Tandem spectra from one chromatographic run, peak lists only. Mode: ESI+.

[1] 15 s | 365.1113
{365.1080, 999}  {265.0861, 187}  {277.9977, 148}  {135.9768, 140}  {164.0279, 134}  {177.0175, 134}  {317.9190, 134}  {231.9936, 131}  {177.0685, 128}  {216.0185, 128}  {289.7748, 128}  {165.9884, 126}  {200.0530, 126}  {228.9727, 126}  {275.2673, 126}  {299.9188, 126}  {255.9046, 123}  {304.8981, 123}  {210.0215, 120}  {261.0551, 120}  {296.9831, 120}  {120.0081, 117}  {296.8714, 117}  {306.0492, 117}  {260.9587, 114}  {296.0717, 114}  {249.1507, 112}  {272.8593, 112}  {300.9052, 112}  {280.1033, 109}  {252.0865, 106}  {112.8993, 103}  {114.8956, 103}  {258.0258, 103}  {338.0101, 103}  {249.0439, 100}

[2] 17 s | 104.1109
{104.1080, 999}  {88.0382, 167}  {86.9865, 62}

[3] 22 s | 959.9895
{679.7369, 999}  {297.1124, 958}  {638.5460, 958}  {187.0566, 897}  {412.9217, 897}  {850.4030, 835}  {864.3746, 835}  {696.9016, 815}  {826.0977, 815}  {958.0035, 795}  {338.8932, 734}  {527.1651, 734}  {203.0549, 713}  {700.9311, 713}  {708.8502, 713}  {250.1212, 693}  {923.1343, 693}  {445.1507, 673}  {816.3071, 673}  {780.7556, 652}  {665.0269, 632}  {215.0157, 591}  {514.7664, 591}  {568.9518, 591}  {585.9596, 591}  {655.8735, 591}  {742.9335, 571}  {695.0748, 550}  {911.9536, 510}  {838.9294, 489}  {665.8328, 469}  {776.8407, 469}  {166.0827, 448}  {328.7106, 448}  {533.9897, 448}  {699.7673, 428}

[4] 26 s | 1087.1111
{922.0056, 999}  {120.0825, 520}  {789.9811, 317}  {677.9774, 257}  {166.0905, 236}  {923.0146, 200}  {1005.6915, 197}  {454.9485, 190}  {868.2993, 186}  {495.5016, 162}  {618.8148, 155}  {901.8452, 155}  {792.0221, 151}  {739.8751, 144}  {676.0125, 141}  {950.9031, 141}  {149.0544, 137}  {383.0947, 130}  {678.9702, 127}  {879.5935, 127}  {172.0540, 123}  {683.7795, 123}  {922.9525, 123}  {732.9557, 120}  {789.1295, 120}  {882.5231, 120}  {413.9254, 106}  {565.9638, 106}  {448.2084, 102}  {838.9242, 102}  {922.1014, 98}  {943.9821, 98}  {829.7969, 95}  {657.9547, 91}  {523.9540, 88}  {121.0826, 84}

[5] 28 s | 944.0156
{221.0981, 999}  {750.8627, 872}  {595.7107, 809}  {730.3937, 793}  {817.4337, 761}  {869.1908, 745}  {940.3663, 714}  {317.0906, 698}  {445.3442, 666}  {542.7948, 666}  {813.8592, 650}  {290.9471, 618}  {631.0314, 618}  {333.1668, 571}  {716.3669, 571}  {777.2351, 571}  {883.0906, 571}  {580.8558, 492}  {760.6490, 492}  {611.8502, 460}  {874.6080, 460}  {738.8665, 444}  {360.8993, 428}  {897.3929, 428}  {495.9402, 412}  {446.0625, 397}  {822.9386, 381}  {757.4803, 317}  {829.6021, 254}  {424.8378, 222}  {754.2471, 159}

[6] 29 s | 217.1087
{217.1047, 999}  {183.1099, 246}  {142.0357, 233}  {167.0895, 187}  {142.1235, 183}  {176.1180, 183}  {128.1004, 171}  {143.0025, 158}  {149.8766, 133}  {109.1067, 129}  {214.8875, 121}  {215.0859, 67}  {180.9434, 54}  {214.0191, 21}

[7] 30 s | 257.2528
{257.2495, 999}  {186.9778, 527}  {229.1828, 481}  {196.1230, 400}  {242.1455, 400}  {239.1514, 381}  {149.9375, 363}  {228.1838, 363}  {153.0183, 354}  {120.0819, 327}  {173.1493, 309}  {150.9797, 291}  {239.1883, 272}  {147.1173, 245}  {186.9261, 227}  {255.1659, 100}  {219.2026, 54}

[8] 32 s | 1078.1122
{157.0881, 999}  {920.6394, 261}  {750.2901, 201}  {841.9871, 201}  {948.0333, 201}  {158.0858, 196}  {763.9395, 191}  {799.8530, 186}  {911.8998, 186}  {918.9678, 186}  {791.9714, 181}  {942.0447, 176}  {921.8111, 171}  {426.1921, 166}  {944.9908, 166}  {1035.4720, 156}  {395.0614, 141}  {445.9279, 130}  {498.8556, 125}  {798.0139, 120}  {470.1012, 115}  {823.7719, 115}  {733.8878, 35}  {289.2017, 30}  {946.9982, 30}

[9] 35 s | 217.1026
{217.1038, 999}  {95.0835, 476}  {157.0792, 467}  {125.0403, 430}  {176.9509, 420}  {215.1160, 420}  {200.0550, 373}  {175.0015, 364}  {215.0979, 364}  {200.9735, 355}  {215.1099, 299}  {154.9914, 290}  {184.9536, 252}

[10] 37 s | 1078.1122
{157.0863, 999}  {208.0045, 331}  {157.1417, 301}  {157.0544, 289}  {158.0897, 223}  {467.8697, 217}  {944.0076, 199}  {470.9219, 193}  {837.3755, 180}  {894.2017, 180}  {812.6797, 162}  {1048.0035, 162}  {362.9211, 156}  {990.4296, 144}  {566.7764, 138}  {986.6821, 138}  {795.9646, 108}  {961.4935, 96}  {940.2697, 66}  {294.0818, 36}  {433.3062, 30}

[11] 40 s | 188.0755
{188.0749, 999}  {118.0628, 561}  {146.0631, 467}  {144.0851, 315}  {165.9940, 315}  {161.0773, 298}  {117.0596, 280}  {111.0421, 269}  {86.0869, 257}  {132.0995, 251}  {115.0532, 245}  {146.8956, 245}  {131.0018, 234}  {147.9296, 216}  {100.9272, 210}  {115.9621, 210}  {80.0097, 199}  {149.9719, 187}  {145.9555, 181}  {155.0585, 169}  {140.8149, 93}

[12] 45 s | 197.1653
{195.1188, 999}  {148.9819, 393}  {122.0922, 360}  {111.0338, 328}  {139.1130, 319}  {170.9833, 287}  {106.9993, 270}  {114.9402, 262}  {168.9521, 147}

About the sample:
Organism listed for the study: Homo sapiens
Mass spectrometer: maXis
Study: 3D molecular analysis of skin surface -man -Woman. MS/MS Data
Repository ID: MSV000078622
